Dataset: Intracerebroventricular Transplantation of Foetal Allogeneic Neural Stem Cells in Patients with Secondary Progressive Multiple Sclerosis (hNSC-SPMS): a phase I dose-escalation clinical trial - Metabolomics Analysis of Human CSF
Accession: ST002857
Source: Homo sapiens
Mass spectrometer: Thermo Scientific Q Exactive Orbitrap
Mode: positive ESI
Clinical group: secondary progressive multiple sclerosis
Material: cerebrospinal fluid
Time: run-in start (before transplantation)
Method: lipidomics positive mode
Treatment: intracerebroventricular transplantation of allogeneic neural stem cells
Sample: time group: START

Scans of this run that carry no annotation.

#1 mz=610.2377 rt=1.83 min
mz <- c(474.4881, 450.9680, 403.4529, 74.0971, 74.0608)
abundance <- c(414, 405, 438, 999, 461)

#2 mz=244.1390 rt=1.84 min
mz <- c(228.0408, 226.0630, 202.0926, 187.8712, 184.8266, 184.0823, 179.0764, 161.0659, 160.0455, 142.0349, 138.1558, 137.0296, 119.0192, 101.0092, 91.9183)
abundance <- c(111, 28, 27, 24, 22, 54, 802, 885, 288, 694, 20, 713, 999, 96, 21)

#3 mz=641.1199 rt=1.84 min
mz <- c(489.0760, 375.5200, 354.3273, 214.5190, 197.7063, 109.9004, 79.8374, 78.6356, 57.1777, 56.1347)
abundance <- c(999, 909, 897, 849, 764, 826, 760, 875, 728, 715)

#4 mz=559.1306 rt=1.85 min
mz <- c(559.1315, 533.0193, 442.2537, 407.2557, 360.0685, 359.0674, 358.0669, 355.0710, 287.0071, 225.0635, 224.0650, 206.1765, 157.2032, 108.9578, 91.0579, 80.0265)
abundance <- c(999, 25, 21, 22, 39, 27, 38, 25, 31, 29, 26, 19, 20, 17, 52, 18)

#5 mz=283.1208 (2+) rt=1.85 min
mz <- c(301.0592, 285.0306, 285.0083, 227.0221, 225.0428, 223.0635, 207.0324)
abundance <- c(86, 16, 22, 104, 999, 583, 19)

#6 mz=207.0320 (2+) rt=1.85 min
mz <- c(227.0222, 225.0426, 167.0555, 162.3193, 91.1805, 76.6871, 75.0663, 71.8275, 64.0682, 63.5030, 55.1013, 50.1407)
abundance <- c(268, 999, 68, 57, 55, 59, 58, 52, 53, 57, 53, 49)

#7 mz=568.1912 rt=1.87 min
mz <- c(428.2686, 355.0694, 309.7113, 70.0635)
abundance <- c(669, 999, 627, 555)

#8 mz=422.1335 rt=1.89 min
mz <- c(371.0659, 363.8951, 355.1576, 303.0671, 91.0578, 82.0656, 71.8881, 69.0109)
abundance <- c(999, 479, 466, 519, 561, 375, 341, 338)

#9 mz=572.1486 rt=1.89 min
mz <- c(404.8797, 348.8819, 264.0591, 91.0583, 86.9056, 83.9269)
abundance <- c(962, 935, 873, 999, 848, 829)

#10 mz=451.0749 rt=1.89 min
mz <- c(404.7007, 381.1953, 363.1085, 296.6921, 279.9095, 217.7577, 91.0578)
abundance <- c(605, 577, 578, 559, 575, 573, 999)

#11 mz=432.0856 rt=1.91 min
mz <- c(425.7924, 362.0270, 361.0240, 345.9764, 208.0584, 169.0527, 168.0560, 167.0556, 93.0550, 91.0580, 73.0475)
abundance <- c(80, 559, 149, 174, 87, 182, 182, 249, 105, 999, 144)

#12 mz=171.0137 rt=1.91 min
mz <- c(171.0140, 89.0713, 72.0451, 69.0708, 68.9333)
abundance <- c(999, 907, 479, 387, 310)

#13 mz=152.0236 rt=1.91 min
mz <- c(133.0432, 118.9497, 50.8972)
abundance <- c(999, 849, 671)

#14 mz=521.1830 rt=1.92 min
mz <- c(402.1677, 346.9738, 344.9767, 311.1588, 310.0902, 301.0594, 300.0634, 299.0598, 177.8244, 169.0522, 168.0566, 167.0551, 151.0423, 112.9468, 98.0209, 91.0580, 59.0612)
abundance <- c(40, 51, 47, 33, 33, 242, 82, 200, 32, 49, 38, 218, 38, 40, 38, 154, 999)

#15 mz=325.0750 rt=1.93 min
mz <- c(302.0587, 301.0579, 285.0087, 283.0313, 279.6955, 202.8365, 181.1770, 119.9332, 77.0118)
abundance <- c(999, 154, 259, 222, 122, 117, 116, 116, 104)

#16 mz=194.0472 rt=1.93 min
mz <- c(171.0309, 171.0152, 169.0524, 87.0772)
abundance <- c(999, 601, 476, 370)

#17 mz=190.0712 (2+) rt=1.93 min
mz <- c(169.0347, 167.0554, 151.0244, 149.0449)
abundance <- c(232, 999, 19, 111)

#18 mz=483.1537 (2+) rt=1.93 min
mz <- c(383.3268, 362.0294, 358.0685, 302.0588, 301.0605, 300.0623, 295.6403, 227.0405, 226.0624, 226.0421, 225.0605, 224.0645, 223.0633, 167.0552, 159.5084, 91.0580, 77.0795)
abundance <- c(239, 279, 555, 999, 815, 801, 229, 428, 370, 346, 647, 761, 549, 478, 236, 798, 210)

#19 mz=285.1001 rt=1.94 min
mz <- c(268.9763, 261.0330, 247.0124, 245.0329, 229.0206, 228.9998, 227.0406, 227.0211, 226.0436, 225.0616, 225.0426, 224.0629, 223.0645, 209.0287, 207.0331, 141.9869, 102.0074, 88.0537, 52.9905)
abundance <- c(31, 17, 46, 38, 94, 75, 934, 197, 64, 516, 999, 44, 16, 20, 35, 16, 16, 13, 14)

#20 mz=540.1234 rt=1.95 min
mz <- c(492.9337, 418.9956, 359.0304, 358.0676, 357.0674, 356.0712, 299.0605, 288.0095, 287.0071, 285.0097, 225.0422, 224.0642, 223.0630, 167.0559, 93.0550, 91.0580, 73.0854, 73.0476, 62.9422)
abundance <- c(84, 531, 80, 300, 174, 181, 190, 116, 221, 123, 141, 118, 246, 137, 90, 999, 65, 178, 64)

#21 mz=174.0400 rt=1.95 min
mz <- c(169.0345, 148.1525, 146.8665, 111.0084, 108.9330, 80.9244, 65.9840)
abundance <- c(999, 237, 217, 258, 228, 260, 263)

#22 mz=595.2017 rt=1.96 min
mz <- c(454.3698, 270.9044, 98.0983, 59.0613)
abundance <- c(26, 28, 23, 999)

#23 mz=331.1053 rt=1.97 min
mz <- c(247.0122, 229.0007, 212.1278, 114.8949, 72.0737)
abundance <- c(693, 999, 627, 635, 642)

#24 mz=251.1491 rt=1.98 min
mz <- c(230.0006, 209.1024, 191.0909, 169.0347, 167.0555, 149.0448, 135.0807)
abundance <- c(11, 217, 11, 43, 999, 122, 20)

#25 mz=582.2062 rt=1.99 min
mz <- c(503.6732, 472.8933, 295.7833, 102.0448)
abundance <- c(999, 939, 821, 928)

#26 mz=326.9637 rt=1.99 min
mz <- c(315.7329, 262.0341, 225.0421, 66.0914)
abundance <- c(388, 652, 999, 361)

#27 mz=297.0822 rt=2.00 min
mz <- c(283.0301, 281.0509, 266.9992, 265.0218, 237.0791, 225.0430, 91.0580, 73.0477)
abundance <- c(999, 250, 155, 28, 38, 155, 172, 124)

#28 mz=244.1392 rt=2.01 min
mz <- c(228.0413, 203.1143, 202.0934, 184.0818, 179.0763, 177.8768, 161.0659, 161.0434, 160.0456, 147.1676, 146.1111, 143.0560, 142.0350, 137.0296, 119.0192, 101.0091, 55.0644)
abundance <- c(49, 29, 24, 60, 897, 21, 992, 47, 337, 26, 23, 24, 686, 705, 999, 98, 18)

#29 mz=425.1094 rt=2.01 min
mz <- c(425.1104, 289.0224, 204.9572, 182.9577)
abundance <- c(999, 213, 205, 197)

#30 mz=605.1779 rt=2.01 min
mz <- c(555.1455, 554.0394, 477.7890, 468.4113, 392.0079, 342.7417, 163.0906, 120.9423)
abundance <- c(849, 940, 907, 891, 919, 999, 842, 776)

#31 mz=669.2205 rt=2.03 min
mz <- c(59.0613)
abundance <- c(999)

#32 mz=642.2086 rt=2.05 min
mz <- c(384.0255, 331.1647, 222.0761, 190.7781, 160.0521, 147.9934, 91.0581, 81.8979, 71.0243)
abundance <- c(813, 869, 805, 743, 834, 802, 999, 810, 848)

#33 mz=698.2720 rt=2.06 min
mz <- c(573.4587, 296.6774, 265.7595, 246.0515, 105.8661)
abundance <- c(999, 911, 885, 819, 948)

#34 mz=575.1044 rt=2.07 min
mz <- c(446.4701, 389.6533, 179.0844, 133.9288)
abundance <- c(999, 920, 773, 699)

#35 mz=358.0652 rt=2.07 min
mz <- c(358.0667, 313.6953, 300.0620, 299.0633, 288.0062, 287.0072, 286.0089, 284.0309, 191.1067, 93.0548, 92.0622, 92.0572, 91.0580, 84.0021, 76.0944, 73.0475, 70.9391)
abundance <- c(223, 76, 875, 158, 412, 257, 141, 78, 340, 262, 75, 104, 999, 57, 65, 227, 57)

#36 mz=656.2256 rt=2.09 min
mz <- c(618.1689, 426.4921, 293.1721, 287.2409, 243.2809, 83.9773)
abundance <- c(999, 934, 970, 856, 940, 812)

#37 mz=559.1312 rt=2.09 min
mz <- c(559.1313, 392.1011, 378.3170, 360.0649, 359.0652, 358.0682, 357.0659, 355.0740, 312.6603, 302.0606, 301.0591, 288.0105, 225.0626, 93.0544, 92.0572, 91.0580, 73.0475, 71.0840)
abundance <- c(999, 17, 17, 29, 20, 38, 19, 23, 16, 16, 16, 21, 32, 27, 31, 182, 33, 14)

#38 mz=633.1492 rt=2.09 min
mz <- c(633.1487, 452.7741, 363.0243, 360.0634, 359.0672, 358.0681, 357.0688, 301.0616, 288.0074, 287.0069, 270.7910, 225.0604, 200.2212, 127.8732, 93.0549, 92.0572, 91.0578, 73.0477)
abundance <- c(999, 44, 41, 62, 63, 141, 102, 61, 69, 53, 44, 50, 40, 35, 75, 58, 232, 56)

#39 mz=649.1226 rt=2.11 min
mz <- c(192.4957, 187.0631, 152.4636, 103.8108, 97.0871, 94.2502, 88.6436, 70.9068, 66.6786, 61.5192)
abundance <- c(998, 999, 867, 906, 846, 770, 854, 871, 835, 718)

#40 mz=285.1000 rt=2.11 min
mz <- c(268.9782, 247.0119, 229.0215, 229.0006, 227.0406, 227.0212, 226.0428, 225.0622, 225.0425, 207.0330, 171.8023, 170.1044, 66.0111, 61.9647, 52.0423)
abundance <- c(70, 61, 46, 62, 513, 164, 38, 220, 999, 32, 25, 22, 20, 19, 19)

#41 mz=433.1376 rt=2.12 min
mz <- c(396.9095, 358.4396, 250.2253, 214.0161, 151.9404, 91.0580)
abundance <- c(391, 400, 354, 358, 291, 999)

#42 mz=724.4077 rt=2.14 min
mz <- c(661.0264, 417.8302, 395.1771, 349.9396, 237.2916, 231.8735, 173.8470, 122.0869, 88.1127, 60.0117)
abundance <- c(140, 113, 112, 124, 107, 112, 98, 113, 999, 86)

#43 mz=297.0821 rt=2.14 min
mz <- c(283.0302, 281.0506, 266.9992, 265.0202, 256.2638, 251.0052, 248.9904, 237.0788, 225.0423, 124.0014, 111.9428, 109.8543, 109.0918, 102.0116, 91.0579, 73.0477)
abundance <- c(999, 270, 191, 45, 111, 30, 19, 38, 124, 16, 19, 19, 18, 17, 265, 97)

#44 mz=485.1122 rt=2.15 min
mz <- c(485.1097, 350.8748, 270.8559, 230.2915, 89.8768)
abundance <- c(999, 612, 568, 537, 622)

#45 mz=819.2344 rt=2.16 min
mz <- c(509.2870, 474.0990, 192.1954, 89.9741, 59.0612)
abundance <- c(849, 999, 794, 707, 837)

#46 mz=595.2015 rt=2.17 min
mz <- c(532.2148, 526.8730, 400.4514, 375.3753, 239.1238, 91.0578, 59.0613)
abundance <- c(11, 11, 12, 11, 12, 18, 999)

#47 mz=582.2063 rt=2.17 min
mz <- c(506.8648, 299.0677, 196.9119, 62.9826)
abundance <- c(387, 365, 390, 999)

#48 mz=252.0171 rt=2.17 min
mz <- c(247.0124, 229.0004, 168.0559, 78.0226, 60.9428)
abundance <- c(697, 999, 717, 167, 196)

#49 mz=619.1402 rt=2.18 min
mz <- c(506.2786, 463.9328, 248.9312, 145.8866, 125.9465, 54.0269)
abundance <- c(999, 926, 850, 956, 831, 791)

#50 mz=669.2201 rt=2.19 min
mz <- c(300.1756, 245.2293, 208.9294, 192.8003, 144.9408, 144.8667, 76.0635, 59.0613)
abundance <- c(37, 29, 30, 34, 33, 32, 33, 999)

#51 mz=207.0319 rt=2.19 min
mz <- c(152.4402, 140.5961, 95.6672, 93.3078, 75.3429, 72.7243, 64.5517, 56.0324)
abundance <- c(999, 846, 845, 924, 897, 954, 889, 813)
